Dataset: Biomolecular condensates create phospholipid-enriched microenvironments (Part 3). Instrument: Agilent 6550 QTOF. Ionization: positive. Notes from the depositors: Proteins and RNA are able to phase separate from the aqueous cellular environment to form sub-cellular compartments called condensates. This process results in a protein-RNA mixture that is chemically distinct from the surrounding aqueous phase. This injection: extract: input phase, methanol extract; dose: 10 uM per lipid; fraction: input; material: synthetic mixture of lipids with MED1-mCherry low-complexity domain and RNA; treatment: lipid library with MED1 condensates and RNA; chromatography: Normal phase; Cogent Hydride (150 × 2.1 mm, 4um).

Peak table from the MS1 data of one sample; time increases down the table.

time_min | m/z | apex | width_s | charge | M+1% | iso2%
1.55 | 887.375 | 1.6e4 | 20 | - | - | -
1.57 | 508.457 | 3.4e4 | 5 | - | - | -
1.57 | 278.248 | 2.2e4 | 8 | - | - | -
1.57 | 268.226 | 1.5e4 | 9 | - | - | -
1.57 | 253.179 | 1.3e4 | 8 | - | - | -
1.59 | 363.310 | 4.1e4 | 5 | - | - | -
1.59 | 223.205 | 3.3e4 | 13 | - | - | -
1.59 | 263.233 | 2.6e4 | 55 | - | - | -
1.59 | 595.421 | 1.5e4 | 7 | - | - | -
1.59 | 149.095 | 1.0e4 | 6 | - | - | -
1.59 | 135.116 | 9.9e3 | 6 | - | - | -
1.60 | 242.211 | 3.9e4 | 15 | - | - | -
1.60 | 332.029 | 3.2e4 | 6 | - | - | -
1.60 | 444.333 | 3.0e4 | 5 | - | - | -
1.60 | 258.206 | 2.5e4 | 9 | - | - | -
1.60 | 109.100 | 2.4e4 | 11 | - | - | -
1.60 | 176.019 | 1.9e4 | 7 | - | - | -
1.60 | 89.070 | 1.8e4 | 9 | - | - | -
1.60 | 396.261 | 1.7e4 | 4 | - | - | -
1.60 | 211.133 | 1.7e4 | 9 | - | - | -
1.60 | 223.168 | 1.5e4 | 7 | - | - | -
1.60 | 341.269 | 1.5e4 | 8 | - | - | -
1.60 | 930.190 | 1.5e4 | 5 | - | - | -
1.60 | 336.204 | 1.5e4 | 6 | - | - | -
1.60 | 307.299 | 1.5e4 | 9 | - | - | -
1.60 | 153.091 | 1.3e4 | 9 | - | - | -
1.60 | 404.069 | 1.3e4 | 4 | - | - | -
1.60 | 355.285 | 1.3e4 | 8 | - | - | -
1.60 | 258.241 | 1.2e4 | 4 | - | - | -
1.60 | 277.247 | 1.2e4 | 6 | - | - | -
1.60 | 128.982 | 1.1e4 | 6 | - | - | -
1.60 | 252.239 | 1.1e4 | 6 | - | - | -
1.60 | 275.164 | 1.0e4 | 6 | - | - | -
1.60 | 193.122 | 9.8e3 | 7 | - | - | -
1.60 | 203.106 | 9.2e3 | 5 | - | - | -
1.60 | 199.096 | 8.7e3 | 6 | - | - | -
1.62 | 95.085 | 3.0e4 | 15 | - | - | -
1.62 | 295.185 | 2.9e4 | 4 | - | - | -
1.62 | 254.175 | 2.7e4 | 9 | - | - | -
1.62 | 175.147 | 2.6e4 | 12 | - | - | -
1.62 | 317.056 | 2.4e4 | 9 | - | - | -
1.62 | 250.178 | 2.3e4 | 6 | - | - | -
1.62 | 169.086 | 2.2e4 | 7 | - | - | -
1.62 | 237.184 | 2.0e4 | 9 | - | - | -
1.62 | 213.184 | 1.8e4 | 11 | - | - | -
1.62 | 171.138 | 1.7e4 | 8 | - | - | -
1.62 | 311.256 | 1.6e4 | 9 | - | - | -
1.62 | 291.262 | 1.6e4 | 10 | - | - | -
1.62 | 240.195 | 1.5e4 | 8 | - | - | -
1.62 | 271.193 | 1.5e4 | 7 | - | - | -
1.62 | 286.243 | 1.5e4 | 6 | - | - | -
1.62 | 251.199 | 1.5e4 | 8 | - | - | -
1.62 | 197.154 | 1.5e4 | 7 | - | - | -
1.62 | 199.169 | 1.5e4 | 8 | - | - | -
1.62 | 257.175 | 1.5e4 | 9 | - | - | -
1.62 | 354.285 | 1.4e4 | 6 | - | - | -
1.62 | 299.221 | 1.4e4 | 8 | - | - | -
1.62 | 370.258 | 1.4e4 | 7 | - | - | -
1.62 | 229.144 | 1.4e4 | 8 | - | - | -
1.62 | 382.293 | 1.4e4 | 6 | - | - | -
1.62 | 167.106 | 1.4e4 | 7 | - | - | -
1.62 | 196.169 | 1.4e4 | 8 | - | - | -
1.62 | 230.175 | 1.4e4 | 9 | - | - | -
1.62 | 141.090 | 1.4e4 | 7 | - | - | -
1.62 | 212.168 | 1.4e4 | 7 | - | - | -
1.62 | 149.059 | 1.3e4 | 6 | - | - | -
1.62 | 243.160 | 1.3e4 | 7 | - | - | -
1.62 | 197.117 | 1.3e4 | 7 | - | - | -
1.62 | 111.080 | 1.3e4 | 9 | - | - | -
1.62 | 327.252 | 1.2e4 | 6 | - | - | -
1.62 | 222.121 | 1.2e4 | 6 | - | - | -
1.62 | 342.301 | 1.2e4 | 6 | - | - | -
1.62 | 269.139 | 1.2e4 | 7 | - | - | -
1.62 | 246.170 | 1.2e4 | 8 | - | - | -
1.62 | 322.292 | 1.2e4 | 7 | - | - | -
1.62 | 161.095 | 1.1e4 | 7 | - | - | -
1.62 | 123.116 | 1.1e4 | 8 | - | - | -
1.62 | 139.111 | 1.1e4 | 6 | - | - | -
1.62 | 318.191 | 1.1e4 | 4 | - | - | -
1.62 | 171.102 | 1.1e4 | 6 | - | - | -
1.62 | 199.134 | 1.1e4 | 5 | - | - | -
1.62 | 217.106 | 1.1e4 | 7 | - | - | -
1.62 | 235.169 | 1.1e4 | 7 | - | - | -
1.62 | 216.159 | 1.1e4 | 6 | - | - | -
1.62 | 259.156 | 1.1e4 | 5 | - | - | -
1.62 | 277.213 | 9.8e3 | 6 | - | - | -
1.62 | 185.117 | 9.7e3 | 5 | - | - | -
1.62 | 163.074 | 9.7e3 | 4 | - | - | -
1.62 | 305.269 | 9.4e3 | 5 | - | - | -
1.62 | 119.085 | 9.3e3 | 6 | - | - | -
1.62 | 221.151 | 9.3e3 | 4 | - | - | -
1.62 | 241.145 | 9.3e3 | 6 | - | - | -
1.62 | 207.137 | 8.7e3 | 6 | - | - | -
1.62 | 297.206 | 8.6e3 | 6 | - | - | -
1.62 | 383.313 | 8.4e3 | 5 | - | - | -
1.62 | 309.240 | 8.1e3 | 4 | - | - | -
1.62 | 99.044 | 8.0e3 | 4 | - | - | -
1.62 | 240.162 | 7.7e3 | 6 | - | - | -
1.62 | 271.156 | 7.6e3 | 5 | - | - | -
1.64 | 123.080 | 3.7e4 | 12 | - | - | -
